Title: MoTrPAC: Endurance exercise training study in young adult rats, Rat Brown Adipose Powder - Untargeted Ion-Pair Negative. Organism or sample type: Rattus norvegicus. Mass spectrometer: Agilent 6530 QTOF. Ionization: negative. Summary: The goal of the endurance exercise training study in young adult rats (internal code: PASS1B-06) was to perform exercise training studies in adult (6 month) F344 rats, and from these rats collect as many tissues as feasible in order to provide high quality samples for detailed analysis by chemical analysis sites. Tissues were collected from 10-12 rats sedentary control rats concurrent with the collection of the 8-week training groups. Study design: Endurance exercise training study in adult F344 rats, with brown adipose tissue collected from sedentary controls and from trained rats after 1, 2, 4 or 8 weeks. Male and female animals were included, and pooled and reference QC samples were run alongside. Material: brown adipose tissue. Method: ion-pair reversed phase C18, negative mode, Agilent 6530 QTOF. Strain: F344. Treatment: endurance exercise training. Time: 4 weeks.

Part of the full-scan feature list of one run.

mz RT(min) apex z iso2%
687.325 14.99 5.9e3 1 -
628.361 14.99 5.6e3 - -
684.348 14.99 5.4e3 1 -
945.231 14.99 4.7e3 1 -
1128.588 14.99 4.4e3 1 -
632.339 14.99 3.7e3 - -
840.188 14.99 3.4e3 1 -
1001.562 14.99 3.0e3 - -
1030.208 14.99 3.0e3 - -
854.500 14.99 2.6e3 1 -
1069.626 14.99 2.5e3 - -
1092.647 14.99 2.3e3 - -
1115.185 14.99 2.2e3 - -
741.245 15.00 6.8e3 1 -
653.292 15.00 5.9e3 - -
1114.622 15.00 5.7e3 - -
826.223 15.00 4.5e3 - -
1074.317 15.00 3.1e3 1 -
557.362 15.02 9.1e3 1 17
499.295 15.02 8.2e3 - -
620.357 15.02 4.8e3 - -
540.330 15.02 4.5e3 - -
1175.598 15.02 3.5e3 1 -
647.320 15.02 3.5e3 - -
1104.589 15.02 3.4e3 1 -
970.352 15.02 3.3e3 1 -
977.561 15.02 2.4e3 - -
546.286 15.02 2.3e3 - -
1121.677 15.02 1.9e3 - -
911.200 15.02 1.9e3 - -
1090.621 15.04 7.6e3 1 -
1097.678 15.04 7.3e3 1 15
1080.587 15.04 6.3e3 1 25
646.233 15.04 5.9e3 1 -
522.288 15.04 5.5e3 1 -
830.501 15.04 4.4e3 1 -
731.211 15.04 3.6e3 - -
564.333 15.04 3.5e3 - -
587.347 15.04 3.2e3 - -
1165.567 15.04 3.1e3 1 -
